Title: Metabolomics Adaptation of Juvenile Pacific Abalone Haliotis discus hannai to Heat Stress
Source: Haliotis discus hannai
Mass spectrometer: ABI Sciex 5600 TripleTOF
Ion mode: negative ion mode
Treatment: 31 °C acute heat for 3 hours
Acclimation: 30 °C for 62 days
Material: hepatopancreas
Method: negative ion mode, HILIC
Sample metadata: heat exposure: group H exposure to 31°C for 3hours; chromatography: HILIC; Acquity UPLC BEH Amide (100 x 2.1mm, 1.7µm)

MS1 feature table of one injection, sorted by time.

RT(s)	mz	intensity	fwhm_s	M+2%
173	147.037	3.1e3	5	-
173	258.067	2.8e3	5	-
173	180.021	2.6e3	3	-
173	149.041	2.4e3	3	-
173	328.247	2.0e3	11	-
173	432.174	1.9e3	3	-
173	496.268	1.9e3	4	-
173	971.555	9.8e3	3	-
173	194.077	6.2e3	3	-
173	471.199	6.0e3	4	49
173	519.210	5.8e3	5	37
173	1097.695	5.5e3	3	-
173	270.087	4.6e3	9	-
173	1022.677	4.4e3	3	-
173	215.024	4.0e3	7	-
173	475.328	3.8e3	5	-
173	378.222	3.2e3	3	-
173	106.034	3.2e3	3	-
173	214.154	3.1e3	6	-
173	200.044	2.8e3	3	-
173	974.569	2.5e3	3	-
173	522.221	2.2e3	3	-
173	383.227	1.9e3	5	-
173	179.030	1.6e3	10	-
173	379.193	1.3e3	8	-
174	97.008	1.2e4	3	-
174	1023.674	1.1e4	2	-
174	491.316	7.3e3	5	-
174	140.017	7.0e3	3	-
174	1077.721	6.8e3	3	-
174	193.021	5.1e3	3	-
174	967.626	4.5e3	3	-
174	563.262	3.2e3	9	-
174	957.682	2.2e3	4	-
174	403.208	1.7e3	5	-
175	399.115	4.4e3	7	-
175	1015.738	4.2e3	3	55
175	204.097	3.7e3	3	-
175	397.123	3.0e3	3	-
175	493.068	2.2e3	8	-
175	997.654	8.1e3	3	45
175	542.330	7.6e3	3	-
175	285.146	1.4e3	5	-
176	525.299	1.6e4	2	-
176	222.054	1.4e4	3	-
176	324.039	1.3e4	3	-
176	253.066	9.7e3	3	-
176	921.538	4.7e3	3	-
176	239.101	3.9e3	3	-
176	240.074	3.3e3	7	-
176	385.242	2.5e3	4	-
176	316.092	2.3e3	6	-
176	401.112	2.3e3	6	-
176	276.053	2.3e3	15	-
176	565.270	2.0e3	3	-
176	297.099	2.0e3	4	-
176	995.659	1.9e3	3	-
176	608.301	1.9e3	3	-
176	651.312	1.8e3	3	-
176	333.037	1.7e3	3	-
176	272.084	1.6e3	10	-
176	370.248	1.6e3	20	-
176	225.062	1.6e3	3	-
176	945.543	1.4e3	4	-
177	144.052	1.3e4	3	-
177	883.574	1.1e4	3	-
177	588.290	9.3e3	3	-
177	229.059	9.0e3	3	-
177	590.286	8.9e3	3	-
177	434.194	8.8e3	2	-
177	1047.668	6.5e3	3	-
177	881.565	6.1e3	2	-
177	438.285	5.9e3	3	-
177	319.113	5.4e3	3	-
177	291.079	5.2e3	3	-
177	635.318	4.6e3	3	-
177	642.233	4.2e3	3	34
177	695.292	3.5e3	5	-
177	626.248	3.5e3	4	-
177	874.516	3.2e3	3	-
177	875.520	3.2e3	3	-
177	457.355	2.8e3	3	-
177	606.263	2.7e3	3	-
177	969.641	2.6e3	2	-
177	879.545	2.3e3	3	-
177	371.264	2.2e3	7	-
177	400.122	1.8e3	3	-
177	148.049	1.7e3	7	-
177	581.275	1.4e3	3	-
177	268.046	1.3e3	3	-
177	574.344	6.8e3	2	-
177	231.057	2.6e3	6	-
177	369.098	2.4e3	3	-
177	343.231	1.7e3	7	-
177	919.515	1.6e3	5	-
178	450.284	1.2e4	3	-
178	540.358	8.8e3	3	-
178	491.050	7.4e3	3	-
178	142.979	2.0e3	11	-
179	130.895	5.2e3	3	-
